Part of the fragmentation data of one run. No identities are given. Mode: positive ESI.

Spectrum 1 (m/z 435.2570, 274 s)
#mz;height
89.0603;146
103.0721;155
121.0676;157
133.0871;226
136.0561;211
165.0474;146
181.0411;157
201.1664;112
209.0744;304
209.1445;235
222.1139;131
223.0606;176
229.1483;127
243.0514;127
249.1445;123
253.1606;120
277.1743;200
280.3262;245
307.1625;151
308.9097;226
310.9232;181
315.1813;200
316.1936;159
317.1794;211
319.1905;411
335.1895;172
359.2170;108
360.2150;108
364.7314;209
377.3737;112
388.4471;142
417.2551;138
418.3417;172
419.0604;108
433.2173;99
433.2590;999

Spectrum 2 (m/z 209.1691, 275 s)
#mz;height
84.9585;452
85.1012;707
112.0897;999
141.1236;817
144.1270;438
145.0012;583
162.0011;335
175.0930;481
189.1262;649
190.1069;700
192.1100;635
193.1017;430
193.1298;970
195.0582;539
209.1701;773

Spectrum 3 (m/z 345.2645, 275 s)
#mz;height
125.0965;40
140.0690;45
219.1185;53
225.0770;26
226.2163;999
226.2501;30
227.2178;57
231.0513;38
251.8464;43
252.8718;33
269.9180;63
272.0319;25
276.9037;34
294.0822;25
304.0770;38
309.0808;65
327.2659;66
338.6684;45

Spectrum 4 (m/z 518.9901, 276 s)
#mz;height
127.0786;128
191.1317;147
194.9109;134
215.0591;136
234.0837;164
238.9478;128
309.1672;223
310.6780;178
312.8856;191
331.1265;134
346.2815;128
360.9211;166
363.2184;160
376.0308;168
376.9832;137
389.8972;153
395.4808;155
400.8757;208
405.2288;130
431.2642;147
452.0016;201
453.9806;136
461.2854;162
469.5356;137
477.1495;137
480.8457;187
498.4919;162
499.5171;174
500.9935;143
502.3180;130
504.3127;143
506.0310;225
507.4998;999
507.5640;183
508.0033;582
508.0962;153

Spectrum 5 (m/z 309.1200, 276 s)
#mz;height
115.0068;706
124.0543;770
143.0970;578
145.0538;816
149.0638;853
150.0935;238
161.0589;972
162.0709;788
229.1084;458
247.1205;999
254.8759;578
268.1145;642
289.9394;935
291.1911;642
293.1924;403
299.8930;981
307.2588;532

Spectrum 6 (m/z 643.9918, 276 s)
#mz;height
89.0588;999
167.0721;335
215.1248;404
221.1393;554
302.1678;243
309.1921;393
331.2265;375
341.1943;497
351.8943;456
354.2321;300
372.0938;329
375.2089;445
407.2934;346
417.2671;277
424.2070;456
437.2441;277
464.7393;768
465.2429;693
469.7886;445
483.8770;757
485.2470;474
486.7578;502
488.4283;416
509.8943;393
515.0506;352
515.3080;289
523.3345;520
531.3298;214
543.0466;243
560.8768;705
583.6431;393
593.0903;404
594.3458;231
608.3845;277
634.1308;225
641.3254;445

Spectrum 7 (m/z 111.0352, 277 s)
#mz;height
88.0263;423
93.0677;449
97.0289;999
100.0002;102

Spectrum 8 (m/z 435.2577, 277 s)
#mz;height
125.0544;323
125.0923;41
191.1069;334
245.1349;267
271.0726;263
288.8561;327
294.0134;368
301.1789;297
319.1879;616
320.1805;346
325.8057;139
326.1651;222
333.2090;165
335.1833;526
349.8981;439
350.8992;432
368.1218;162
382.9455;334
386.8702;319
390.8702;195
393.7512;285
399.0377;267
399.2350;222
408.1395;218
417.2510;203
417.2794;285
433.0186;165
433.1790;131
433.2499;999
433.7521;301

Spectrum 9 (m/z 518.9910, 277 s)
#mz;height
95.0145;234
95.0480;272
95.0821;222
101.0594;330
121.0986;260
155.1036;207
157.1169;190
160.0750;260
193.1583;196
195.0976;280
202.1157;181
203.1033;184
229.9211;205
250.9136;304
263.1629;330
293.1680;190
317.8405;240
366.3827;286
380.8378;295
383.0022;213
386.4755;286
399.8436;280
406.1668;242
440.8600;240
442.4842;225
448.2735;248
453.9559;190
455.8084;219
484.7964;237
490.9900;202
498.4951;573
501.0286;345
507.4993;724
517.0029;242
517.2352;205
517.3167;999

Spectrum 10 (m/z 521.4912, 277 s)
#mz;height
103.0748;326
125.0942;153
139.1082;178
147.1025;164
179.1279;204
223.1328;146
239.1230;158
247.9441;164
259.3039;248
277.1384;147
279.1563;155
307.1570;167
320.1712;151
324.2039;182
342.9244;136
388.8458;236
395.2633;187
433.9526;240
451.9951;147
465.3962;160
465.9460;171
477.1731;162
483.3228;156
498.4901;313
503.3041;175
506.2884;147
507.4965;522
507.9985;348
511.0181;189
512.0035;193
516.5012;251
518.2996;149
519.3274;999
519.8573;164

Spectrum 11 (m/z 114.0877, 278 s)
#mz;height
79.6198;42
114.0905;999

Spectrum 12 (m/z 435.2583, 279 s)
#mz;height
149.0591;561
181.0512;520
207.0609;417
233.1163;370
235.1232;575
250.1095;561
255.0618;335
261.1093;431
261.2744;82
264.0844;568
266.0449;281
271.1590;554
282.7950;486
297.9106;472
334.2086;260
347.1915;643
350.0099;725
353.3792;185
354.8307;157
363.9139;465
372.8598;890
397.3759;835
399.2410;520
409.8455;335
421.1512;527
427.2381;472
428.1095;198
433.2120;424
433.2508;999
433.2796;602

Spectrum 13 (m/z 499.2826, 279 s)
#mz;height
103.0732;890
117.0905;365
131.1058;685
141.0479;365
147.0978;999
161.1146;628
187.0407;365
191.1314;713
202.1016;502
211.1438;417
212.1211;502
220.1476;628
250.9156;771
259.9389;417
261.0710;405
268.9795;525
366.1864;622
393.1929;400
398.2199;371
438.0620;457
446.8518;342
447.8529;377
456.9468;354
478.8443;417
483.2859;383
484.8685;365
492.7456;502
496.2865;422
496.7932;531
496.8381;468
497.2083;354

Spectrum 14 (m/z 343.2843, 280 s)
#mz;height
183.1749;26
240.2317;999
241.2345;175

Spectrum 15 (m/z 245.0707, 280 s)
#mz;height
166.1346;605
180.0775;237
198.9931;999
233.1039;859
239.0387;359
240.0918;526

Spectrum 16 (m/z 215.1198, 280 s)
#mz;height
105.0543;999
106.0548;158
161.0983;104
173.9814;113
174.9729;78
197.9824;81
198.9963;53
215.1237;63

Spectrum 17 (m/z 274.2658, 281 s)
#mz;height
105.0538;635
106.0822;767
119.0476;369
175.9017;92
190.9659;388
207.9794;276
215.1257;529
217.8779;87
235.0506;325
254.1339;310
256.2590;999

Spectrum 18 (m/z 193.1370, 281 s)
#mz;height
83.0722;999
84.0894;204
132.0329;102
136.0464;259
138.1340;321
158.9247;148
158.9684;207
163.0695;55
169.9472;216
174.9426;52
174.9697;617
175.9686;240
176.7941;225
176.9798;34

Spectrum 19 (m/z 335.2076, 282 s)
#mz;height
137.0606;552
138.0820;298
205.1072;484
213.0419;134
218.0967;432
277.0916;462
284.9327;298
285.1591;582
289.1796;492
294.9904;194
309.1794;813
310.9594;291
314.1724;999
317.2065;395
317.8567;753

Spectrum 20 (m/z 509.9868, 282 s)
#mz;height
89.0664;333
103.0770;786
107.0840;263
127.1149;241
150.9663;311
201.0392;254
207.0699;387
217.1062;270
253.1768;260
311.1172;266
319.9146;292
321.9228;682
324.8683;317
386.9258;244
426.8211;270
428.9140;298
433.9358;244
441.4824;254
441.7310;270
442.5110;336
451.5039;295
454.9461;336
462.3524;323
480.4789;621
494.8588;346
498.4956;539
499.0115;244
499.1146;342
500.0051;276
500.4918;304
507.2876;336
507.4464;250
507.5061;999
508.0076;371
508.2767;308
509.9856;263

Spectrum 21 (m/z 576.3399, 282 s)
#mz;height
103.0792;999
119.0749;485
151.0831;624
161.1179;468
165.0509;531
175.1284;554
177.1180;537
191.1233;612
202.1132;537
235.1580;479
253.1699;439
297.1855;664
321.0083;502
338.7213;520
358.3601;647
361.6878;572
391.2062;624
393.8150;572
403.7046;560
405.2194;514
421.2464;468
430.8499;635
436.3647;485
437.2453;439
450.0649;601
459.3264;485
460.2323;479
501.6558;485
507.5170;728
521.3105;595
527.2927;462
536.3731;549
553.3027;705
554.2800;808
567.2886;474
574.2946;895

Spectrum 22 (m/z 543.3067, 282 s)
#mz;height
97.0564;318
102.0789;419
103.0778;356
109.0640;364
117.0913;521
123.1191;334
131.1030;445
147.1065;550
156.0782;313
158.0936;428
221.1346;432
244.1673;500
256.1030;440
284.8504;533
327.8140;381
335.2104;495
350.8591;533
353.1171;343
364.1651;614
391.9450;406
397.4141;368
437.8515;462
464.2483;347
468.9984;343
485.2863;343
498.4937;559
500.9957;322
507.5048;855
508.0005;999
508.5078;622
516.5039;343
519.0093;406
519.5026;339
533.3527;411
540.8099;478
541.3110;428

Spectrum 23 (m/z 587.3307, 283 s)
#mz;height
87.0457;454
89.0613;726
117.0871;490
123.0765;496
125.0589;999
161.1154;496
177.1162;484
195.0574;387
211.0958;430
212.1320;654
233.0730;611
245.0024;478
267.1220;406
286.1472;472
291.1555;684
319.1119;418
326.1116;587
329.1892;406
347.1772;611
361.2726;660
368.0876;400
375.3257;545
425.0377;442
494.1162;436
497.8676;490
521.1026;460
525.2750;508
530.7731;424
547.0491;412
554.6112;442
559.2312;448
568.9218;527
584.3363;520
584.3708;617
584.8766;527
585.3743;406

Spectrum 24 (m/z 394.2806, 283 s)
#mz;height
97.0461;526
127.0732;606
133.1010;553
147.1157;652
158.8894;120
168.0075;500
205.9211;952
214.9376;433
226.1424;413
250.9542;619
269.1298;386
277.1786;253
283.0145;479
287.8327;513
317.0639;686
317.1286;533
317.2033;446
320.8436;479
327.8760;739
332.9524;419
341.2357;506
359.2495;246
369.8531;779
384.8644;573
392.2917;999

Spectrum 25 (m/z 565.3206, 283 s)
#mz;height
93.0654;250
103.0720;315
117.0930;369
118.9935;247
125.0963;262
127.0712;277
177.1102;327
177.1311;256
184.0707;247
191.1038;327
215.1093;291
234.1652;309
239.0947;244
251.1332;321
255.9123;253
297.2077;321
299.6726;268
308.1003;294
346.2101;247
356.2725;339
365.2217;282
379.2459;270
391.2284;291
418.2711;532
424.3276;250
426.8465;238
431.2425;270
447.2749;270
448.2774;351
449.1990;357
478.2754;300
505.3109;262
562.3447;404
562.8446;562
563.2601;485
563.3370;999

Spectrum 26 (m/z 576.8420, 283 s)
#mz;height
103.0749;730
131.1022;373
147.1009;296
191.1004;338
191.1237;311
202.1052;373
220.1277;388
235.1395;361
239.1440;280
249.1710;330
275.1725;330
291.3406;446
294.1526;288
318.3569;369
345.1910;369
364.1854;511
371.2166;357
375.2076;300
377.2256;630
382.3425;353
386.2398;288
390.8860;427
398.0850;269
435.2370;319
443.2859;430
446.2972;307
447.8549;338
458.8081;269
459.3564;365
502.8435;323
504.2992;273
524.8498;327
535.2104;500
545.1813;315
551.1068;565
575.3174;999

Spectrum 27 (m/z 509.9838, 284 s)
#mz;height
89.0615;201
103.0958;191
133.0834;517
161.1165;189
177.1070;220
215.1142;222
240.1646;155
247.9439;171
251.1214;197
263.1723;163
266.2220;197
267.1756;155
296.1185;240
300.1070;187
312.8597;171
319.1107;212
339.1365;163
340.7187;220
345.2157;216
385.0640;153
393.3207;189
396.8398;226
403.3519;167
430.0102;157
439.9819;173
452.0155;163
475.0619;208
489.4958;171
491.3823;171
497.1448;153
498.4919;321
498.9853;297
507.2892;393
507.4945;999
508.0065;330
508.2930;175

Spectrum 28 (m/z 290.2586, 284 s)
#mz;height
98.9717;385
99.0415;161
135.0920;369
147.0429;317
162.0602;453
206.8898;375
216.2657;453
229.1489;338
251.9189;250
253.1785;343
254.2430;416
269.9305;380
271.0786;286
272.2528;999
280.1607;390
281.9125;489

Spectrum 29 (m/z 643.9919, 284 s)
#mz;height
117.0823;489
131.1089;598
133.0846;999
163.1115;795
177.0872;671
177.1069;620
195.1129;584
198.1282;467
203.1196;533
246.1168;751
275.0819;737
301.1650;430
315.1989;423
327.1920;430
329.1754;438
351.3028;496
356.2366;598
373.8526;795
406.2440;613
434.6616;773
446.0439;518
455.2012;430
460.3425;620
474.1187;700
484.8735;452
546.2653;467
576.4901;489
584.3301;496
590.7349;751
599.0439;467
602.0276;496
607.4060;657
610.4136;481
623.3140;569
641.0400;518
641.3701;533

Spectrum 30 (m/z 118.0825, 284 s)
#mz;height
100.9991;989
101.0179;999

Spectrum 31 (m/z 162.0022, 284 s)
#mz;height
125.9838;241
143.9934;999
162.0034;345

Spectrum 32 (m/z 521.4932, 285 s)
#mz;height
90.9761;93
99.0457;87
150.9710;102
159.1155;125
194.1145;118
221.0368;81
223.0984;79
239.0656;77
247.1141;71
259.1625;74
271.1488;72
310.8911;110
314.0708;73
320.0186;80
324.2347;70
331.0494;80
337.2206;69
348.8343;76
361.8267;95
363.7977;96
375.1353;70
406.8420;104
444.8138;78
463.2873;72
464.0821;104
480.4696;94
493.3103;103
498.4847;131
499.0048;77
504.3190;83
507.5032;197
508.4705;101
509.4957;121
516.5082;144
519.2352;82
519.3259;999

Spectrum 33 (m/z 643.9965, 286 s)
#mz;height
179.1088;679
181.1125;476
206.1455;484
209.0460;640
219.0921;734
223.0994;593
227.1694;780
247.0936;679
277.1011;508
282.1550;562
336.1585;656
344.9232;851
349.2336;632
360.4462;539
377.2141;718
378.7481;710
432.7639;757
445.7831;523
453.1459;773
491.2816;999
497.8307;570
499.6852;882
506.2637;539
514.2775;523
516.0557;624
516.8126;898
518.7733;656
527.3355;648
538.3107;624
545.3316;578
562.7864;539
593.6845;562
597.9194;702
617.0936;484
642.3193;788
642.3948;726

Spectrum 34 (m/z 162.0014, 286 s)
#mz;height
77.0048;572
84.9574;999
143.9956;906
155.9818;376

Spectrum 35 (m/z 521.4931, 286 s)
#mz;height
133.0849;106
172.9870;88
207.0525;91
219.1378;126
247.9281;94
253.1143;88
268.1490;114
275.1335;139
295.1904;94
298.1556;113
299.9259;92
316.0274;148
320.9165;101
321.9175;88
323.1188;87
348.9846;164
405.1479;152
413.9147;94
421.1856;124
421.8527;95
428.8008;113
429.0124;94
432.4794;128
443.8287;133
444.0108;139
451.9495;96
461.4128;108
462.2640;89
475.7641;122
498.4907;540
503.3320;100
507.5045;355
508.4949;188
516.5029;124
519.2520;121
519.3251;999

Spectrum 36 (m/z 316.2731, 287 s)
#mz;height
92.0303;28
97.0984;156
109.0656;149
119.9974;106
130.0514;96
172.8584;105
179.0036;150
210.0932;130
215.2175;117
217.9351;54
233.8970;86
247.0719;100
249.1423;32
250.2518;415
251.2482;236
253.0858;71
255.1536;112
261.1751;38
277.0367;163
278.2581;77
278.9276;122
279.2456;39
280.2611;999
280.3318;42
281.2656;406
285.1341;108
292.0082;55
295.1324;182
297.3691;154
298.2690;242
299.2717;149
300.1582;100
301.7395;35
305.9231;130
314.1495;44

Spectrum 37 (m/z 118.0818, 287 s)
#mz;height
117.9935;98
118.0284;262
118.0861;999

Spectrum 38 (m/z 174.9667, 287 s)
#mz;height
130.0382;578
131.9729;957
148.0459;715
150.0550;294
155.9782;967
156.9551;851
158.0545;999

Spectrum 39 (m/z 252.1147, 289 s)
#mz;height
125.0906;372
131.0918;160
151.9781;415
164.9203;396
175.0784;424
186.9914;405
193.0928;999
196.0897;452
198.9318;231
216.9431;273
219.0746;368
221.9668;424
227.0757;259
234.9505;254
235.0957;335
237.0279;363
238.0782;179
240.9556;372

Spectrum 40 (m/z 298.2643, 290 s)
#mz;height
97.0637;153
119.0814;191
137.0984;200
151.0835;138
179.0463;72
213.1189;172
219.0748;231
225.1145;38
233.0415;184
233.1096;241
242.9905;64
251.9138;150
258.1445;222
264.9064;155
279.1302;238
279.2279;160
280.1396;193
280.2286;81
280.2619;999
280.7789;52
280.9321;62
281.2657;503
283.2623;119
288.0513;165
298.2685;298

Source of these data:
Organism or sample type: Homo sapiens
MS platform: maXis
Run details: clinical group: healthy; method: C18 reverse phase, ESI positive, maXis; extract: ethanol-water 1:1; material: facial skin swab
Project: Shiseido skin samples
